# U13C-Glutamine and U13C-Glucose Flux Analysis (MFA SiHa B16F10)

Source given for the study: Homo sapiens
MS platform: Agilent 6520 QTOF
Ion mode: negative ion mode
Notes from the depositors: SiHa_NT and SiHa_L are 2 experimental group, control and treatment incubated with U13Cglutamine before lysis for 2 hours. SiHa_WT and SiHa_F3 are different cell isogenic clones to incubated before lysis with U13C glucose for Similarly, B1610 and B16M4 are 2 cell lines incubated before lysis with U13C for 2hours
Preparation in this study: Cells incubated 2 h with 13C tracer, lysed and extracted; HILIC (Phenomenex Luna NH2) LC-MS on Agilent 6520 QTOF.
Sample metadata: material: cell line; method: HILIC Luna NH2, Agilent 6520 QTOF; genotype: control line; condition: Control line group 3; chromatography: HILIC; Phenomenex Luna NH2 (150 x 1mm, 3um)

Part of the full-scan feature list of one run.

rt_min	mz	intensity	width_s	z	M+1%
16.38	658.071	1.7e3	18	-	-
16.38	147.026	1.4e3	11	-	-
16.38	674.045	1.2e3	25	-	-
16.38	145.014	1.1e3	15	-	-
16.40	652.053	2.9e3	17	-	-
16.40	132.031	2.1e3	16	-	-
16.40	600.074	1.9e3	19	-	-
16.40	656.061	1.9e3	19	-	-
16.40	111.020	1.5e3	13	-	-
16.40	806.984	1.2e3	8	-	-
16.42	631.015	3.8e3	8	-	-
16.42	247.033	2.3e3	13	-	-
16.42	603.005	1.9e3	18	-	-
16.42	210.918	1.5e3	19	-	-
16.42	241.004	1.2e3	18	-	-
16.42	533.078	1.0e3	16	-	-
16.43	305.045	3.8e3	31	-	-
16.43	255.114	3.6e3	12	-	-
16.43	610.071	3.1e3	7	-	-
16.43	247.038	1.9e3	14	-	-
16.43	590.039	1.7e3	19	-	-
16.43	255.233	1.6e3	65	-	-
16.43	348.087	1.4e3	21	-	-
16.43	303.536	1.3e3	18	-	-
16.43	195.998	1.2e3	19	-	-
16.45	592.045	3.1e3	16	-	-
16.45	618.120	2.9e3	21	-	-
16.45	469.043	2.1e3	13	-	-
16.45	289.041	1.5e3	5	-	-
16.45	485.018	1.5e3	19	-	-
16.45	146.042	1.3e3	13	-	-
16.45	283.264	1.2e3	23	-	-
16.47	616.104	3.5e3	12	-	-
16.47	664.116	3.4e3	21	1	34
16.47	535.038	2.3e3	22	-	-
16.47	599.067	1.9e3	18	-	-
16.47	597.063	1.5e3	20	-	-
16.47	621.111	1.3e3	17	-	-
16.47	282.029	1.3e3	10	-	-
16.47	303.040	1.3e3	14	-	-
16.47	145.017	1.2e3	10	-	-
16.47	596.059	1.1e3	16	-	-
16.47	481.102	1.1e3	21	-	-
16.48	215.973	2.4e3	16	-	-
16.48	529.049	2.3e3	20	-	-
16.48	620.099	1.9e3	7	-	-
16.48	316.973	1.5e3	11	-	-
16.48	696.031	1.3e3	17	-	-
16.50	463.037	2.2e3	24	-	-
16.50	304.059	1.9e3	15	-	-
16.50	669.133	1.8e3	20	-	-
16.50	349.050	1.4e3	19	-	-
16.50	158.930	1.3e3	9	-	-
16.50	621.119	1.2e3	9	-	-
16.50	352.857	1.2e3	11	-	-
16.50	353.053	1.2e3	11	-	-
16.50	389.977	1.1e3	16	-	-
16.52	234.028	3.8e3	21	-	-
16.52	691.016	3.1e3	16	-	-
16.52	728.975	2.1e3	13	1	24
16.52	285.095	1.4e3	14	-	-
16.52	726.022	1.2e3	15	1	54
16.52	449.060	1.1e3	17	-	-
16.53	171.006	3.0e3	20	-	-
16.53	259.021	2.8e3	27	-	-
16.53	706.987	2.1e3	12	-	-
16.53	388.052	2.1e3	10	-	-
16.53	545.030	2.0e3	15	-	-
16.53	171.062	1.0e3	15	-	-
16.55	713.001	2.1e3	15	1	26
16.55	293.964	2.1e3	17	-	-
16.55	291.022	1.7e3	10	-	-
16.55	300.043	1.4e3	11	-	-
16.55	220.891	1.2e3	20	-	-
16.55	374.853	1.1e3	6	-	-
16.57	705.991	1.8e3	85	-	-
16.57	384.991	1.6e3	13	-	-
16.57	431.058	1.4e3	9	-	-
16.58	176.929	2.5e3	19	-	-
16.58	330.875	2.4e3	12	-	-
16.58	310.895	1.6e3	14	-	-
16.58	330.978	1.0e3	6	-	-
16.60	336.891	3.2e3	16	-	-
16.60	156.942	1.9e3	11	-	-
16.60	348.903	1.8e3	12	1	27
16.60	238.895	1.6e3	14	-	-
16.60	271.986	1.3e3	9	-	-
16.60	158.936	1.3e3	19	-	-
16.60	356.988	1.0e3	14	-	-
16.62	334.863	3.3e3	20	-	-
16.62	363.008	2.2e3	14	-	-
16.62	390.827	1.5e3	21	-	-
16.62	271.098	1.2e3	43	-	-
16.62	240.883	1.2e3	17	-	-
16.62	234.917	1.2e3	15	-	-
16.63	289.035	1.9e3	7	-	-
16.63	314.890	1.7e3	20	-	-
16.63	224.906	1.1e3	20	-	-
16.63	290.946	1.1e3	9	-	-
16.65	290.869	2.8e3	20	-	-
